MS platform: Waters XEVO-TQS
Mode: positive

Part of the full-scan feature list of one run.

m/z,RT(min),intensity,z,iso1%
554.225,7.77,7.4e7,-,-
554.161,7.77,6.9e7,-,-
554.097,7.77,6.5e7,-,-
744.685,7.77,3.9e7,-,-
744.749,7.77,3.7e7,-,-
700.640,7.80,5.6e7,-,-
510.370,7.80,5.4e7,-,-
510.306,7.80,5.2e7,-,-
510.434,7.80,5.1e7,-,-
510.242,7.80,4.9e7,-,-
510.498,7.80,4.7e7,-,-
700.704,7.80,4.5e7,-,-
510.113,7.80,4.5e7,-,-
510.562,7.80,4.4e7,-,-
510.626,7.80,4.4e7,-,-
700.768,7.80,4.3e7,-,-
510.177,7.80,4.2e7,-,-
510.690,7.80,3.9e7,-,-
744.108,7.80,3.7e7,-,-
700.832,7.80,3.5e7,-,-
509.985,7.80,3.4e7,-,-
744.044,7.80,3.4e7,-,-
701.344,7.80,3.1e7,-,-
701.216,7.80,2.9e7,-,-
700.896,7.80,2.9e7,-,-
701.280,7.80,2.9e7,-,-
253.620,7.83,9.3e7,-,-
253.428,7.83,5.0e7,-,-
657.618,7.83,3.9e7,-,-
252.468,7.83,3.8e7,-,-
253.684,7.87,9.7e7,-,-
254.325,7.87,5.3e7,-,-
699.999,7.87,3.8e7,-,-
657.682,7.87,3.2e7,-,-
657.747,7.87,3.1e7,-,-
658.067,7.87,2.8e7,-,-
612.548,7.90,4.8e7,-,-
612.356,7.90,4.6e7,-,-
612.740,7.90,3.9e7,-,-
612.420,7.94,5.3e7,-,-
612.292,7.94,5.2e7,-,-
612.484,7.94,5.0e7,-,-
612.100,7.94,4.3e7,-,-
612.612,7.94,4.3e7,-,-
612.164,7.94,4.2e7,-,-
612.036,7.94,4.1e7,-,-
612.676,7.94,3.6e7,-,-
421.376,7.94,2.8e7,-,-
254.004,7.97,1.0e8,-,-
253.748,7.97,1.0e8,-,-
254.132,7.97,9.4e7,-,-
254.261,7.97,8.2e7,-,-
253.492,7.97,7.6e7,-,-
568.310,7.97,4.3e7,-,-
568.438,7.97,4.2e7,-,-
568.246,7.97,4.0e7,-,-
568.374,7.97,3.9e7,-,-
568.182,7.97,3.7e7,-,-
568.502,7.97,3.7e7,-,-
424.193,7.97,3.7e7,-,-
568.118,7.97,3.6e7,-,-
568.630,7.97,3.6e7,-,-
568.566,7.97,3.4e7,-,-
568.054,7.97,3.3e7,-,-
699.871,8.00,2.9e7,-,-
699.935,8.04,3.7e7,-,-
422.144,8.04,3.4e7,-,-
278.977,8.07,5.1e7,-,-
252.404,8.07,5.0e7,-,-
760.881,8.07,2.7e7,-,-
251.443,8.11,9.3e7,-,-
254.197,8.11,8.9e7,-,-
253.556,8.11,8.3e7,-,-
573.944,8.11,3.7e7,-,-
672.727,8.11,3.0e7,-,-
573.880,8.11,3.0e7,-,-
571.959,8.14,3.2e7,-,-
655.762,8.14,3.2e7,-,-
572.023,8.14,3.2e7,-,-
499.166,8.14,3.1e7,-,-
671.895,8.14,3.1e7,-,-
847.882,8.14,2.9e7,-,-
570.102,8.14,2.9e7,-,-
717.349,8.14,2.8e7,-,-
655.570,8.14,2.8e7,-,-
252.340,8.17,9.9e7,-,-
279.041,8.17,5.6e7,-,-
278.785,8.17,5.3e7,-,-
278.849,8.17,5.2e7,-,-
279.105,8.17,5.2e7,-,-
278.721,8.17,5.2e7,-,-
278.913,8.17,5.1e7,-,-
279.169,8.17,5.1e7,-,-
279.233,8.17,4.8e7,-,-
278.593,8.17,4.3e7,-,-
172.168,8.17,4.3e7,-,-
279.297,8.17,4.1e7,-,-
171.784,8.17,4.1e7,-,-
849.354,8.17,4.1e7,-,-
172.104,8.17,4.1e7,-,-
655.378,8.17,3.8e7,-,-
761.201,8.17,3.5e7,-,-
849.674,8.17,3.5e7,-,-
848.970,8.17,3.4e7,-,-
804.990,8.17,3.4e7,-,-
804.926,8.17,3.2e7,-,-
717.028,8.17,3.1e7,-,-
572.087,8.17,3.0e7,-,-
571.767,8.17,2.9e7,-,-
716.836,8.17,2.8e7,-,-
278.657,8.21,4.9e7,-,-
171.976,8.21,4.4e7,-,-
172.040,8.21,4.3e7,-,-
171.912,8.21,4.1e7,-,-
171.656,8.21,4.1e7,-,-
654.481,8.21,4.0e7,-,-
171.720,8.21,3.9e7,-,-
171.592,8.21,3.9e7,-,-
849.546,8.21,3.8e7,-,-
849.290,8.21,3.8e7,-,-
849.610,8.21,3.8e7,-,-
849.098,8.21,3.6e7,-,-
849.482,8.21,3.6e7,-,-
99.804,8.21,3.4e7,-,-
717.220,8.21,3.2e7,-,-
717.285,8.21,3.2e7,-,-
571.639,8.21,3.1e7,-,-
715.940,8.24,4.1e7,-,-
849.162,8.24,3.8e7,-,-
848.778,8.24,3.7e7,-,-
761.457,8.24,3.6e7,-,-
849.034,8.24,3.5e7,-,-
655.826,8.24,3.3e7,-,-
761.073,8.24,3.3e7,-,-
363.432,8.28,4.6e7,-,-
326.936,8.28,3.4e7,-,-
363.304,8.31,8.8e7,-,-
832.198,8.34,1.0e8,-,-
469.266,8.34,1.0e8,-,-
358.310,8.34,4.6e7,-,-
521.702,8.34,4.1e7,-,-
788.089,8.38,9.3e7,-,-
499.550,8.38,4.3e7,-,-
521.125,8.38,4.1e7,-,-
565.301,8.38,4.0e7,-,-
521.061,8.38,3.7e7,-,-
656.146,8.41,1.0e8,-,-
656.850,8.41,1.0e8,-,-
536.299,8.41,9.5e7,-,-
656.978,8.41,9.2e7,-,-
656.082,8.41,9.2e7,-,-
657.170,8.41,8.8e7,-,-
656.018,8.41,8.8e7,-,-
536.363,8.41,8.7e7,-,-
657.234,8.41,7.3e7,-,-
655.954,8.41,7.2e7,-,-
657.298,8.41,7.1e7,-,-
657.362,8.41,7.0e7,-,-
536.427,8.41,6.8e7,-,-
657.490,8.41,6.2e7,-,-
657.426,8.41,6.1e7,-,-
657.554,8.41,5.7e7,-,-
657.618,8.41,5.4e7,-,-
521.381,8.41,5.2e7,-,-
655.890,8.41,4.9e7,-,-
657.682,8.41,4.6e7,-,-
499.486,8.41,4.0e7,-,-
520.997,8.41,3.5e7,-,-
363.496,8.41,3.4e7,-,-
363.368,8.45,7.0e7,-,-
543.469,8.48,4.8e7,-,-
521.638,8.48,4.4e7,-,-
803.966,8.48,4.2e7,-,-
543.277,8.48,4.1e7,-,-
820.674,8.48,3.5e7,-,-
849.418,8.48,3.5e7,-,-
805.246,8.51,4.0e7,-,-
565.685,8.51,3.8e7,-,-
820.098,8.51,3.7e7,-,-
543.085,8.51,3.5e7,-,-
805.054,8.51,3.5e7,-,-
145.529,8.51,3.4e7,-,-
543.021,8.51,3.4e7,-,-
732.457,8.51,3.2e7,-,-
849.098,8.51,3.1e7,-,-
362.343,8.55,8.9e7,-,-
100.124,8.55,4.9e7,-,-
100.060,8.55,4.7e7,-,-
100.188,8.55,4.4e7,-,-
99.804,8.55,4.4e7,-,-
146.169,8.55,4.0e7,-,-
99.676,8.55,3.8e7,-,-
543.149,8.55,3.7e7,-,-
849.482,8.55,3.4e7,-,-
776.118,8.55,3.4e7,-,-
759.921,8.55,3.4e7,-,-
565.749,8.55,3.4e7,-,-
99.996,8.58,4.9e7,-,-
543.405,8.58,4.8e7,-,-
543.597,8.58,4.4e7,-,-
543.341,8.58,4.4e7,-,-
147.450,8.58,4.3e7,-,-
499.294,8.58,3.9e7,-,-
849.226,8.58,3.7e7,-,-
732.329,8.58,3.5e7,-,-
717.028,8.58,3.4e7,-,-
717.285,8.58,3.2e7,-,-
805.502,8.58,3.2e7,-,-
543.533,8.62,4.7e7,-,-
543.725,8.62,3.8e7,-,-
565.173,8.62,3.3e7,-,-
849.162,8.62,3.2e7,-,-
521.318,8.65,4.8e7,-,-
521.189,8.65,4.3e7,-,-
805.182,8.65,4.1e7,-,-
145.785,8.65,4.0e7,-,-
99.868,8.65,3.9e7,-,-
145.593,8.65,3.9e7,-,-
760.753,8.65,3.9e7,-,-
761.073,8.65,3.8e7,-,-
805.118,8.65,3.7e7,-,-
776.182,8.65,3.5e7,-,-
362.407,8.68,9.5e7,-,-
573.815,8.72,6.7e7,-,-
573.111,8.72,6.4e7,-,-
573.239,8.72,5.8e7,-,-
551.600,8.75,5.3e7,-,-
551.472,8.75,5.3e7,-,-
551.280,8.75,4.6e7,-,-
551.920,8.82,6.8e7,-,-
565.493,8.85,9.0e7,-,-
565.557,8.85,8.9e7,-,-
565.621,8.85,8.7e7,-,-
565.365,8.85,8.5e7,-,-
565.429,8.85,8.2e7,-,-
565.301,8.85,8.0e7,-,-
565.685,8.85,7.5e7,-,-
565.237,8.85,7.1e7,-,-
565.173,8.85,6.9e7,-,-
565.749,8.85,6.9e7,-,-
565.813,8.85,5.8e7,-,-
565.109,8.85,5.6e7,-,-
565.877,8.85,5.3e7,-,-
100.060,8.85,5.0e7,-,-
543.597,8.85,4.5e7,-,-
805.310,8.85,4.1e7,-,-
761.329,8.89,4.1e7,-,-
788.217,8.89,4.1e7,-,-
628.041,8.92,5.0e7,-,-
100.124,8.92,5.0e7,-,-
499.486,8.92,4.7e7,-,-
716.708,8.92,4.3e7,-,-
788.345,8.92,4.2e7,-,-
715.940,8.92,4.1e7,-,-
849.418,8.92,4.0e7,-,-
253.940,8.92,3.8e7,-,-
595.519,8.92,3.6e7,-,-
788.089,8.92,3.6e7,-,-
252.276,8.96,5.5e7,-,-
543.405,8.96,5.2e7,-,-
744.300,8.96,4.5e7,-,-
100.252,8.96,4.5e7,-,-
252.340,8.96,4.5e7,-,-
805.182,8.96,4.3e7,-,-
628.681,8.96,4.2e7,-,-
627.977,8.96,4.2e7,-,-
776.310,8.96,4.1e7,-,-
655.442,8.96,3.9e7,-,-
761.393,8.96,3.8e7,-,-
584.315,8.96,3.6e7,-,-
115.942,8.96,3.6e7,-,-
760.881,8.96,3.5e7,-,-
804.990,8.96,3.5e7,-,-
584.059,8.96,3.5e7,-,-
543.021,8.96,3.3e7,-,-
99.996,8.99,5.3e7,-,-
654.481,8.99,5.1e7,-,-
805.246,8.99,4.7e7,-,-
761.201,8.99,4.3e7,-,-
803.966,8.99,4.3e7,-,-
776.246,8.99,4.2e7,-,-
776.374,8.99,4.1e7,-,-
584.379,8.99,4.0e7,-,-
655.826,8.99,3.9e7,-,-
584.507,8.99,3.8e7,-,-
99.612,8.99,3.8e7,-,-
584.443,8.99,3.7e7,-,-
804.798,8.99,3.7e7,-,-
776.118,8.99,3.6e7,-,-
849.034,8.99,3.5e7,-,-
362.471,9.02,9.8e7,-,-
99.868,9.02,5.4e7,-,-
521.574,9.02,5.3e7,-,-
99.932,9.02,5.3e7,-,-
848.714,9.02,5.2e7,-,-
100.188,9.02,5.0e7,-,-
99.740,9.02,4.8e7,-,-
99.676,9.02,4.6e7,-,-
744.236,9.02,4.6e7,-,-
760.753,9.02,4.4e7,-,-
744.493,9.02,4.4e7,-,-
672.663,9.02,4.3e7,-,-
100.316,9.02,4.2e7,-,-
744.172,9.02,4.2e7,-,-
788.281,9.02,4.2e7,-,-
744.621,9.02,3.8e7,-,-
627.913,9.02,3.8e7,-,-
513.251,9.02,3.7e7,-,-
717.220,9.02,3.7e7,-,-
657.042,9.06,8.9e7,-,-
700.512,9.06,5.0e7,-,-
499.422,9.06,4.8e7,-,-
543.533,9.06,4.7e7,-,-
521.253,9.06,4.6e7,-,-
253.876,9.06,4.5e7,-,-
732.265,9.06,4.4e7,-,-
657.426,9.06,4.4e7,-,-
671.959,9.06,4.4e7,-,-
744.364,9.06,4.2e7,-,-
657.682,9.06,4.2e7,-,-
499.358,9.06,4.1e7,-,-
832.454,9.06,4.1e7,-,-
761.137,9.06,4.1e7,-,-
832.326,9.06,4.0e7,-,-
849.546,9.06,4.0e7,-,-
254.068,9.06,3.9e7,-,-
573.239,9.06,3.8e7,-,-
761.457,9.06,3.7e7,-,-
254.004,9.06,3.7e7,-,-
832.262,9.06,3.6e7,-,-
115.878,9.06,3.6e7,-,-
612.356,9.06,3.5e7,-,-
820.034,9.06,3.3e7,-,-
551.280,9.06,3.3e7,-,-
612.484,9.06,3.1e7,-,-
654.545,9.09,6.1e7,-,-
700.127,9.09,5.2e7,-,-
657.490,9.09,4.8e7,-,-
657.554,9.09,4.6e7,-,-
848.778,9.09,4.5e7,-,-
788.537,9.09,4.1e7,-,-
744.557,9.09,4.1e7,-,-
849.482,9.09,4.1e7,-,-
805.054,9.09,4.0e7,-,-
820.098,9.09,4.0e7,-,-
849.162,9.09,4.0e7,-,-
732.201,9.09,3.7e7,-,-
832.582,9.09,3.7e7,-,-
700.704,9.09,3.7e7,-,-
804.926,9.09,3.7e7,-,-
717.349,9.09,3.6e7,-,-
521.766,9.09,3.6e7,-,-
761.009,9.09,3.6e7,-,-
732.393,9.09,3.6e7,-,-
584.187,9.09,3.6e7,-,-
657.811,9.09,3.5e7,-,-
716.900,9.09,3.5e7,-,-
832.646,9.09,3.3e7,-,-
655.314,9.13,5.9e7,-,-
700.319,9.13,5.5e7,-,-
760.689,9.13,5.3e7,-,-
655.378,9.13,4.9e7,-,-
700.576,9.13,4.7e7,-,-
848.010,9.13,4.7e7,-,-
820.674,9.13,4.3e7,-,-
761.265,9.13,4.0e7,-,-
849.290,9.13,4.0e7,-,-
717.285,9.13,3.7e7,-,-
520.997,9.13,3.7e7,-,-
717.156,9.13,3.7e7,-,-
717.093,9.13,3.7e7,-,-
565.045,9.13,3.6e7,-,-
716.772,9.13,3.5e7,-,-
776.566,9.13,3.5e7,-,-
744.044,9.13,3.4e7,-,-
543.853,9.13,3.3e7,-,-
717.477,9.13,3.1e7,-,-
68.487,9.16,9.4e7,-,-
521.445,9.16,6.6e7,-,-
521.510,9.16,5.9e7,-,-
521.381,9.16,5.8e7,-,-
69.384,9.16,5.6e7,-,-
521.318,9.16,5.4e7,-,-
700.255,9.16,5.4e7,-,-
700.384,9.16,5.3e7,-,-
700.448,9.16,5.3e7,-,-
543.469,9.16,4.9e7,-,-
521.125,9.16,4.7e7,-,-
543.341,9.16,4.4e7,-,-
521.702,9.16,4.3e7,-,-
805.438,9.16,4.1e7,-,-
805.118,9.16,4.1e7,-,-
499.550,9.16,4.1e7,-,-
820.162,9.16,4.0e7,-,-
700.640,9.16,3.9e7,-,-
832.518,9.16,3.9e7,-,-
849.226,9.16,3.8e7,-,-
849.098,9.16,3.8e7,-,-
520.933,9.16,3.8e7,-,-
832.198,9.16,3.7e7,-,-
